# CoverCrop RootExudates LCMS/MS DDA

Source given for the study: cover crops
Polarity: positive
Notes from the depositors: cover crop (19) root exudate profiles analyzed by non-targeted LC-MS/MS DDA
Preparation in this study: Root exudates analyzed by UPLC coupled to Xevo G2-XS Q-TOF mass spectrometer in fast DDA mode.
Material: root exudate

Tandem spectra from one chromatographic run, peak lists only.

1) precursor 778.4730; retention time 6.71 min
99.045[27]
99.055[13]
133.087[24]
207.062[9]
220.977[10]
231.162[11]
367.917[9]
395.213[9]
407.111[18]
423.083[11]
434.922[26]
449.886[100]
450.898[65]
451.900[13]
466.884[12]
517.000[49]
531.955[42]
531.974[34]
533.957[11]
596.896[18]
599.072[22]
614.039[18]
615.044[13]
681.135[10]
681.157[10]
761.448[39]
762.468[26]
778.469[33]

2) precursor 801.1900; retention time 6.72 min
332.848[6]
335.030[5]
407.110[14]
407.132[8]
437.270[6]
455.904[5]
462.866[6]
472.882[9]
475.263[9]
476.273[5]
536.952[6]
537.961[6]
554.951[23]
554.971[14]
574.554[8]
619.438[7]
637.034[52]
638.025[14]
654.269[11]
680.045[7]
701.134[13]
719.114[100]
720.119[27]
720.182[6]
721.123[9]
732.512[17]
783.945[9]
784.174[10]

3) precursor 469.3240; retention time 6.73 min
95.052[24]
100.114[36]
101.113[19]
111.085[20]
114.092[47]
126.069[19]
138.127[21]
138.138[37]
155.128[26]
155.135[29]
166.123[33]
210.157[47]
266.224[40]
268.206[19]
268.219[100]
268.712[29]
276.733[19]
296.754[22]
303.248[52]
309.287[20]
322.252[27]
323.122[20]
326.274[25]
326.289[34]
341.259[25]
354.967[27]
436.326[19]
452.244[23]

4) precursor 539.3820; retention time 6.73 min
114.089[89]
149.017[40]
149.031[31]
198.141[27]
207.058[36]
207.070[100]
207.136[27]
210.152[74]
213.199[34]
223.141[31]
228.164[37]
229.157[29]
237.130[30]
239.124[29]
255.126[26]
324.160[30]
337.226[28]
346.952[41]
361.798[33]
383.765[33]
397.223[26]
399.376[30]
421.118[37]
474.377[42]
502.923[33]
523.146[28]
528.919[47]
531.717[35]

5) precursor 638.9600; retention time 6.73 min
114.096[24]
156.994[48]
210.148[19]
228.159[43]
266.205[19]
325.262[21]
342.122[19]
397.302[34]
408.836[21]
416.321[65]
421.709[27]
434.926[36]
447.988[28]
454.331[29]
466.382[22]
481.856[20]
510.389[35]
538.406[81]
538.924[36]
556.711[20]
566.435[37]
566.938[34]
573.427[33]
573.942[41]
621.298[29]
629.970[100]
630.460[26]
630.985[52]

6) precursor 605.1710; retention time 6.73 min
95.012[2]
127.072[3]
133.097[3]
139.043[3]
149.024[16]
152.102[3]
157.049[2]
207.065[100]
208.068[4]
208.078[8]
229.164[2]
247.093[3]
265.107[28]
266.108[3]
266.119[2]
277.064[3]
286.224[2]
320.149[2]
381.116[3]
395.131[2]
407.120[5]
413.108[2]
478.229[2]
507.348[3]
531.249[2]
587.187[5]
587.303[5]
597.458[3]

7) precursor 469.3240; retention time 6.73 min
100.113[47]
114.091[79]
114.100[52]
118.076[44]
150.133[62]
155.130[60]
166.125[59]
196.171[100]
209.170[50]
210.147[79]
225.131[66]
228.146[43]
240.205[64]
265.233[51]
266.221[85]
268.212[66]
268.723[68]
276.723[60]
277.226[50]
283.255[71]
309.284[52]
322.245[44]
323.256[42]
326.276[59]
379.293[45]
397.309[70]
397.324[49]
435.344[60]

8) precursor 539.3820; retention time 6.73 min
114.089[58]
114.096[60]
144.083[32]
176.119[34]
196.169[58]
207.070[96]
207.079[41]
210.155[37]
213.198[51]
228.158[36]
228.167[66]
229.057[58]
266.213[36]
325.765[44]
341.239[61]
379.304[41]
392.319[39]
396.036[42]
397.307[100]
397.991[36]
400.973[37]
411.327[43]
423.195[49]
458.171[51]
493.290[37]
520.359[45]
522.383[43]
539.384[70]

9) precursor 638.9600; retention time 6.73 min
114.093[22]
228.158[16]
341.245[27]
341.262[16]
396.266[18]
397.316[27]
398.311[24]
403.824[19]
416.321[17]
418.811[17]
452.153[17]
475.361[20]
509.902[23]
510.377[15]
519.368[16]
538.408[65]
538.899[17]
547.937[25]
562.411[16]
566.442[24]
566.946[16]
567.429[16]
567.462[39]
573.439[22]
629.967[73]
630.461[34]
630.488[26]
638.966[100]

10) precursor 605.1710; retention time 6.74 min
99.054[2]
133.090[2]
149.024[27]
150.031[2]
157.050[5]
207.066[100]
208.067[5]
208.084[4]
229.058[3]
239.108[2]
247.098[2]
249.114[3]
265.107[28]
266.111[2]
304.203[2]
385.220[2]
429.316[3]
432.146[2]
469.019[2]
482.381[4]
484.312[6]
501.319[2]
524.283[2]
534.266[2]
535.374[2]
579.429[2]
587.170[9]
588.182[3]

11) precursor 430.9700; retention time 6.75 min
100.111[18]
114.094[31]
121.026[8]
149.022[100]
150.031[15]
151.076[8]
163.030[9]
191.117[10]
196.185[10]
207.065[10]
207.074[25]
209.179[13]
210.159[13]
220.190[13]
227.182[8]
230.225[11]
249.095[13]
278.140[13]
278.905[12]
296.247[10]
297.045[10]
323.170[10]
350.196[9]
385.151[7]
387.122[10]
390.229[11]
390.708[11]
413.250[8]

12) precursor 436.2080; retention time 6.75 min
99.044[18]
119.090[14]
121.101[20]
123.078[16]
148.129[16]
149.022[22]
151.078[20]
179.069[16]
218.130[14]
225.159[22]
233.146[14]
250.052[17]
255.226[30]
263.046[16]
268.215[18]
277.097[15]
278.137[15]
289.139[21]
292.129[16]
293.142[16]
326.250[15]
348.279[19]
351.156[26]
359.197[21]
361.129[15]
390.207[14]
418.233[20]
436.214[100]

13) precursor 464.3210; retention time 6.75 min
114.093[100]
114.099[22]
164.143[15]
166.123[19]
187.138[15]
192.106[29]
196.168[19]
196.174[37]
206.162[16]
210.152[43]
218.058[25]
220.187[35]
228.161[21]
233.054[15]
249.122[23]
265.221[30]
268.223[18]
288.125[17]
296.771[27]
304.759[27]
317.201[15]
323.276[16]
327.281[17]
339.238[15]
417.834[23]
423.086[22]
447.236[37]
454.790[17]

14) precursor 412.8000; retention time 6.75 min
89.056[11]
100.116[16]
114.093[34]
135.113[14]
149.022[100]
166.122[12]
166.131[49]
189.055[63]
196.164[17]
196.181[13]
205.146[27]
207.070[14]
209.168[11]
233.180[16]
236.168[18]
246.150[11]
249.193[13]
257.108[13]
265.230[21]
266.206[20]
271.130[42]
283.193[14]
284.219[13]
297.043[91]
371.145[12]
373.195[12]
396.326[12]
397.300[13]

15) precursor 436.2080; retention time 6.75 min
83.089[69]
99.046[90]
100.112[52]
165.100[56]
174.079[47]
174.128[62]
213.073[53]
220.139[64]
220.191[79]
224.202[91]
229.086[47]
235.130[47]
257.186[46]
266.100[48]
266.114[47]
278.040[53]
278.152[85]
279.130[43]
293.138[48]
295.170[79]
320.223[65]
353.141[56]
354.218[100]
363.215[58]
376.185[48]
403.229[46]
410.204[53]
419.353[44]

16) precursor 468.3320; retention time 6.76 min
100.111[16]
114.086[28]
114.094[100]
126.069[17]
149.025[26]
166.119[26]
182.163[19]
196.169[27]
207.059[27]
210.147[50]
212.159[22]
213.193[16]
227.125[17]
248.109[26]
261.105[15]
266.208[22]
283.239[15]
296.242[17]
297.129[17]
351.226[20]
386.192[14]
393.267[16]
397.313[20]
409.204[16]
411.144[16]
425.199[19]
435.352[17]
468.336[19]

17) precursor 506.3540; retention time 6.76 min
114.091[14]
140.077[4]
149.024[51]
150.028[5]
184.142[4]
184.169[4]
189.060[4]
207.067[68]
212.101[4]
240.098[4]
260.924[3]
265.108[100]
266.107[4]
266.117[4]
266.221[4]
276.730[8]
383.812[3]
388.191[3]
389.151[5]
407.247[3]
410.350[6]
424.330[6]
427.254[4]
435.338[5]
459.867[3]
477.272[4]
480.893[4]
506.351[14]

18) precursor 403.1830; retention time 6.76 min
99.043[31]
140.071[36]
148.124[41]
149.022[69]
150.028[44]
153.055[33]
207.067[83]
233.077[34]
236.089[33]
238.079[37]
244.118[35]
245.124[37]
259.137[43]
265.221[29]
266.107[39]
266.120[31]
273.074[32]
283.263[32]
287.124[37]
288.100[73]
292.057[50]
302.182[35]
305.188[33]
312.127[32]
357.229[35]
360.125[32]
363.222[100]
385.125[29]

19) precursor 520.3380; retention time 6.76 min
114.094[39]
121.109[30]
125.101[29]
193.065[26]
196.165[25]
207.069[35]
262.125[37]
265.110[60]
265.158[27]
266.222[28]
266.928[27]
279.091[60]
279.128[24]
295.220[23]
297.089[30]
299.063[24]
311.077[32]
342.180[26]
350.114[26]
356.279[24]
403.330[27]
421.108[56]
428.087[26]
459.172[23]
460.784[36]
470.342[40]
485.267[100]
506.265[26]

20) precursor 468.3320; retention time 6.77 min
100.113[33]
114.094[100]
121.075[32]
133.099[41]
138.130[29]
149.026[33]
166.129[52]
169.125[25]
181.097[28]
191.017[24]
210.152[35]
263.027[26]
265.109[23]
265.229[52]
296.255[24]
326.284[32]
332.220[21]
361.804[29]
365.293[21]
368.140[32]
369.223[23]
397.303[79]
412.143[27]
435.330[23]
436.214[28]
440.211[24]
451.265[27]
454.334[28]

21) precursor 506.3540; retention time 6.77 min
114.091[5]
121.030[1]
149.023[49]
161.051[1]
166.122[1]
176.062[2]
187.118[2]
189.054[4]
196.170[1]
207.066[59]
208.066[5]
208.075[4]
213.202[2]
223.130[1]
227.186[2]
263.133[2]
265.106[100]
265.116[35]
265.237[2]
266.107[11]
266.122[4]
362.803[2]
406.121[1]
432.187[1]
446.201[1]
458.370[1]
488.361[1]
506.347[3]

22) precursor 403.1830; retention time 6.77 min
99.041[49]
113.021[67]
125.051[56]
148.993[41]
163.110[51]
199.184[78]
202.118[50]
207.067[100]
232.017[45]
234.093[41]
239.171[42]
244.966[45]
257.099[44]
259.137[95]
263.105[81]
266.109[49]
276.158[65]
284.053[56]
291.164[58]
301.161[89]
303.051[41]
321.138[50]
331.162[75]
338.255[44]
344.187[51]
356.224[44]
377.139[49]
379.313[51]

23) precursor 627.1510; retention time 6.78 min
140.066[4]
140.076[3]
149.026[5]
149.033[3]
171.002[4]
171.013[5]
179.033[3]
189.060[3]
207.065[19]
207.079[3]
208.063[3]
229.047[100]
230.052[7]
265.110[41]
266.116[3]
287.089[3]
305.100[3]
375.104[5]
413.123[4]
417.234[3]
421.104[4]
421.125[5]
461.137[3]
461.160[4]
479.150[5]
479.167[4]
480.163[3]
569.149[3]

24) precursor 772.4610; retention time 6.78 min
89.059[10]
121.064[46]
133.085[56]
177.116[19]
207.052[9]
209.124[31]
265.168[13]
341.190[10]
353.216[9]
429.256[11]
431.287[9]
449.115[12]
453.116[9]
510.278[9]
511.160[12]
512.075[9]
567.186[12]
585.432[12]
599.255[10]
638.341[9]
655.390[9]
663.160[11]
665.326[9]
755.413[10]
755.447[19]
764.404[9]
768.223[28]
772.460[100]

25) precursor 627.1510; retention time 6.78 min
140.063[4]
140.074[3]
149.022[6]
149.032[3]
171.017[3]
185.055[3]
207.060[8]
207.069[23]
229.047[100]
229.057[33]
230.053[12]
265.102[16]
265.112[28]
266.108[6]
317.061[4]
403.091[5]
421.118[7]
441.385[4]
453.102[3]
453.122[3]
462.534[4]
471.341[3]
482.358[6]
511.179[3]
590.440[3]
609.168[4]

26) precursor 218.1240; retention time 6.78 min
80.007[8]
91.054[100]
92.058[13]
92.063[7]
93.019[7]
116.059[5]
118.066[8]
131.090[9]
132.087[6]
133.022[11]
134.096[5]
136.077[9]
137.057[10]
137.079[17]
148.116[5]
156.084[7]
158.096[8]
162.096[11]
162.101[5]
167.040[5]
172.053[8]
174.062[9]
175.114[6]
177.063[5]
200.072[8]
201.046[9]
201.101[8]
203.139[8]

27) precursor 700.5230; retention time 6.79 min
89.059[2]
100.112[2]
176.105[2]
177.117[3]
208.077[2]
209.168[9]
318.724[2]
392.305[2]
413.109[2]
427.123[2]
454.669[2]
469.084[2]
489.271[2]
510.424[2]
530.161[3]
595.049[2]
602.386[4]
615.269[2]
629.496[3]
643.177[2]
643.481[2]
650.389[2]
665.328[5]
678.959[2]
682.364[3]
684.305[3]
684.410[4]
700.531[100]

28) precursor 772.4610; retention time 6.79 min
89.042[45]
119.097[44]
133.085[83]
165.094[30]
175.105[32]
177.115[100]
207.074[40]
209.124[59]
211.135[39]
213.114[36]
221.141[33]
253.145[34]
255.169[52]
258.157[28]
305.095[32]
314.146[70]
362.196[32]
441.298[54]
449.194[25]
460.287[32]
467.779[44]
588.260[33]
614.238[39]
635.239[46]
724.819[29]
754.235[34]
756.460[71]
757.377[57]

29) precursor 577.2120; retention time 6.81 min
83.087[45]
114.084[32]
119.089[41]
207.063[44]
210.857[34]
233.014[43]
234.997[42]
265.109[100]
266.125[32]
277.108[36]
279.074[37]
309.274[48]
341.772[44]
349.281[45]
397.799[39]
409.334[41]
422.219[44]
433.962[78]
464.158[56]
467.706[43]
471.362[34]
491.709[41]
497.368[52]
499.193[34]
517.060[45]
557.442[61]
560.244[52]
577.208[93]

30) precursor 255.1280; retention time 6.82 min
91.054[7]
93.073[8]
95.086[25]
105.075[6]
107.087[28]
109.101[100]
110.106[6]
111.082[35]
119.086[13]
121.101[9]
123.083[10]
123.114[6]
123.120[11]
125.096[27]
133.101[11]
135.080[26]
135.117[10]
137.097[23]
139.076[40]
149.133[60]
150.137[8]
151.148[19]
153.094[11]
167.143[34]
191.147[6]
195.138[20]
212.143[5]
227.170[8]

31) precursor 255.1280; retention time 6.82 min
91.055[9]
93.068[5]
95.087[23]
95.093[8]
105.069[6]
107.086[32]
109.102[100]
111.080[29]
111.087[13]
119.085[14]
121.100[7]
123.117[17]
125.096[19]
125.105[7]
133.104[12]
135.080[31]
137.097[34]
139.076[50]
149.133[72]
150.136[7]
151.148[27]
151.159[6]
153.091[6]
167.144[31]
195.138[23]
212.140[5]
227.167[6]
240.181[6]

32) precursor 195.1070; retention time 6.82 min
67.054[25]
81.071[38]
91.055[83]
91.065[22]
93.076[40]
95.087[28]
105.068[38]
107.083[20]
107.091[20]
107.098[14]
108.046[15]
109.099[71]
111.080[100]
119.084[50]
119.091[17]
121.102[51]
123.120[18]
125.097[63]
133.100[75]
133.106[50]
134.107[49]
137.095[19]
149.128[23]
149.134[43]
152.061[14]
165.066[15]
165.073[20]
181.087[20]

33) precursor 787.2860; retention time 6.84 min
123.082[3]
157.058[2]
184.216[5]
193.048[5]
213.079[3]
403.137[3]
410.997[3]
433.109[2]
447.309[3]
479.178[3]
503.130[4]
511.159[100]
512.163[22]
512.958[6]
519.177[8]
587.276[3]
637.372[3]
653.794[6]
656.332[3]
660.290[3]
666.103[2]
676.158[5]
681.231[3]
693.329[3]
723.145[3]
736.939[5]
752.412[4]
787.288[4]

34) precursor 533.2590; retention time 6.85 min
107.091[19]
114.093[37]
123.075[17]
149.029[16]
179.066[23]
207.063[22]
207.071[43]
210.153[54]
228.166[43]
254.181[22]
256.140[19]
265.105[52]
265.124[23]
266.115[21]
296.248[30]
320.213[19]
415.243[19]
454.354[28]
476.096[18]
489.196[20]
492.336[30]
504.234[19]
504.283[41]
505.286[27]
515.326[18]
524.803[31]
525.881[20]
533.253[100]

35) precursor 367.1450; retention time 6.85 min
109.066[11]
127.092[10]
135.083[10]
149.130[14]
157.111[20]
187.070[13]
188.075[10]
189.096[11]
209.169[14]
215.027[18]
232.174[10]
233.183[10]
235.109[18]
236.090[16]
242.066[12]
250.149[11]
258.226[13]
263.133[13]
265.169[14]
267.119[18]
271.080[92]
279.174[11]
281.135[15]
285.171[15]
288.137[24]
322.234[11]
327.028[22]
327.139[100]

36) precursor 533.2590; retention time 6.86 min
149.022[25]
149.032[98]
150.025[31]
179.069[23]
207.065[24]
207.078[19]
208.083[18]
213.196[17]
229.158[18]
246.132[20]
265.118[100]
269.043[21]
301.188[20]
325.263[25]
339.293[18]
361.306[29]
368.781[18]
373.034[19]
425.222[21]
427.200[21]
434.177[17]
435.353[30]
453.113[21]
476.100[17]
492.234[17]
504.269[34]
504.777[27]
524.281[24]

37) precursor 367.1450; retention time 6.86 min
109.100[12]
111.084[9]
119.089[11]
145.065[14]
145.071[8]
151.082[7]
163.117[14]
171.033[9]
173.031[14]
175.086[7]
179.113[8]
183.099[8]
184.169[7]
186.120[11]
218.103[11]
225.079[23]
229.094[29]
229.962[14]
250.175[9]
256.143[20]
271.073[19]
271.083[40]
281.137[32]
322.197[9]
327.141[100]
327.155[35]
327.203[8]
349.271[17]

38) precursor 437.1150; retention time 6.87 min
149.022[75]
150.026[9]
155.029[45]
173.043[13]
190.073[18]
205.050[11]
207.065[36]
207.074[25]
208.066[9]
213.070[20]
213.080[46]
214.076[10]
243.073[12]
265.106[42]
271.117[100]
272.114[8]
272.128[13]
277.078[10]
315.184[8]
355.161[8]
355.229[16]
374.190[13]
379.094[8]
379.117[34]
391.249[10]
401.242[8]
402.215[10]
407.288[15]

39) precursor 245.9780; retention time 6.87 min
67.056[6]
75.025[10]
91.062[7]
103.059[9]
104.031[15]
105.073[10]
115.051[26]
115.058[74]
115.065[11]
124.093[8]
130.080[8]
132.083[6]
133.027[21]
133.064[11]
143.050[10]
147.079[8]
149.017[8]
149.026[16]
149.057[9]
181.064[7]
183.123[8]
189.055[100]
189.065[31]
198.096[6]
217.119[10]
219.087[6]
232.096[8]
238.171[6]

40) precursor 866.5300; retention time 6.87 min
73.029[10]
99.041[8]
113.095[8]
113.107[8]
133.084[8]
249.140[8]
275.189[9]
368.090[16]
436.145[22]
436.167[13]
437.116[9]
437.143[100]
453.119[10]
455.167[8]
469.079[7]
469.166[18]
557.650[16]
563.082[8]
567.189[9]
589.768[14]
656.101[7]
809.169[14]
849.496[46]
849.527[12]
849.919[7]
850.519[34]
860.137[10]
866.536[100]

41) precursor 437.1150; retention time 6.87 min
114.092[10]
133.103[14]
149.016[10]
149.026[65]
155.031[39]
155.039[17]
156.036[15]
159.086[9]
176.120[8]
207.066[100]
208.066[12]
213.072[13]
236.111[8]
254.069[10]
265.104[19]
265.121[21]
266.114[13]
267.152[12]
271.116[62]
272.117[10]
272.131[8]
292.142[9]
379.103[39]
379.129[17]
391.228[13]
392.071[8]
407.303[9]
420.124[8]

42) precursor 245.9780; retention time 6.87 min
69.072[5]
91.054[11]
103.056[5]
104.024[11]
104.030[14]
109.065[5]
115.051[25]
115.059[37]
116.071[21]
117.072[15]
121.034[11]
124.089[11]
124.117[6]
133.029[28]
133.036[9]
133.064[10]
133.075[5]
134.108[5]
136.121[6]
149.022[21]
155.097[9]
158.064[6]
161.076[6]
189.055[100]
203.080[7]
204.117[6]
219.180[6]
243.071[5]

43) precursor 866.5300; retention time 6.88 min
73.035[6]
99.042[7]
99.049[19]
113.097[4]
117.053[6]
133.086[10]
177.113[6]
353.230[4]
366.190[6]
436.137[7]
436.179[8]
437.141[100]
438.138[8]
547.920[4]
554.308[4]
605.851[4]
611.361[7]
709.280[5]
742.758[5]
761.450[5]
803.666[20]
809.187[15]
810.867[5]
827.268[5]
849.502[37]
850.515[10]
850.543[10]
857.913[6]

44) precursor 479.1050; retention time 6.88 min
114.091[9]
149.024[26]
161.036[73]
161.049[12]
162.034[7]
167.995[13]
180.107[11]
197.059[6]
206.019[12]
206.054[7]
207.060[19]
207.067[54]
215.085[7]
226.033[9]
226.045[16]
235.042[22]
235.053[18]
236.047[9]
256.152[12]
263.017[10]
263.026[6]
264.062[16]
265.115[24]
289.153[6]
305.114[7]
331.210[100]
332.211[10]
462.219[6]

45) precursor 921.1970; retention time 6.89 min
270.176[1]
394.807[1]
413.121[2]
453.110[1]
464.802[1]
489.041[2]
489.068[2]
491.048[7]
491.070[21]
491.198[2]
492.060[3]
492.079[4]
492.246[1]
493.070[1]
569.058[2]
629.186[1]
629.357[1]
734.225[1]
754.358[1]
792.776[1]
798.889[2]
802.308[1]
830.210[1]
859.585[1]
876.383[1]
884.790[2]
904.357[1]
921.189[100]

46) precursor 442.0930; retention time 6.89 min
121.033[10]
123.113[7]
133.090[12]
139.082[6]
149.024[66]
189.051[12]
189.064[12]
203.076[6]
207.063[30]
207.071[55]
212.186[7]
213.208[7]
261.026[6]
268.224[7]
297.035[14]
297.048[37]
337.023[100]
338.011[8]
338.024[12]
355.080[22]
358.117[6]
361.090[7]
372.204[9]
377.067[6]
383.216[7]
395.068[8]
397.058[15]
401.133[9]

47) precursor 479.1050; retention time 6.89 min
98.027[9]
132.013[10]
149.028[29]
161.036[39]
177.001[5]
180.105[8]
196.163[6]
206.028[19]
207.070[16]
215.091[10]
227.041[6]
235.042[19]
235.058[5]
238.145[7]
256.149[10]
256.162[19]
263.029[12]
264.068[12]
265.105[7]
265.116[10]
331.209[100]
332.211[8]
358.182[6]
359.111[5]
381.185[5]
391.203[8]
417.271[11]
462.249[6]

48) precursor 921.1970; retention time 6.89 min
163.085[2]
171.072[1]
347.186[1]
433.017[1]
453.110[1]
491.059[18]
491.081[8]
491.213[1]
492.055[6]
492.206[1]
595.596[2]
596.209[2]
628.127[1]
639.090[1]
647.046[1]
667.935[1]
669.323[1]
674.316[1]
696.555[1]
858.319[1]
882.345[1]
890.343[1]
900.496[1]
903.203[1]
904.160[1]
904.809[1]
912.008[1]
921.189[100]

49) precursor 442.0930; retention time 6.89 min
89.061[9]
121.032[10]
149.026[100]
160.013[10]
165.096[10]
189.054[23]
189.093[12]
207.065[70]
214.041[10]
225.140[12]
227.132[11]
258.111[10]
293.027[12]
297.035[11]
297.045[19]
337.020[91]
338.025[37]
339.023[9]
339.035[9]
346.263[9]
379.071[9]
395.062[30]
395.082[14]
396.060[20]
397.064[9]
401.138[14]
424.266[11]
425.198[9]

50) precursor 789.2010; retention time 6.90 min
314.086[2]
368.970[11]
385.032[4]
427.007[23]
427.024[10]
428.028[4]
453.121[6]
484.061[3]
485.054[100]
486.039[3]
486.068[10]
486.206[3]
487.043[3]
487.064[8]
554.022[3]
575.242[5]
591.330[5]
599.074[3]
623.048[5]
672.158[5]
729.194[3]
753.189[3]
770.186[3]
771.191[25]
771.214[10]
772.203[10]
772.234[2]
773.196[4]

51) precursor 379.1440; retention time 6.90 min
55.053[17]
113.066[13]
114.092[20]
121.028[27]
124.030[12]
147.114[12]
149.025[100]
150.001[16]
150.008[46]
151.050[14]
157.105[12]
180.038[18]
182.011[19]
182.020[13]
197.057[46]
198.036[37]
207.062[30]
207.072[20]
208.142[14]
236.133[25]
251.148[14]
280.116[23]
281.089[16]
283.019[13]
333.220[14]
338.188[17]
349.178[15]
362.206[12]
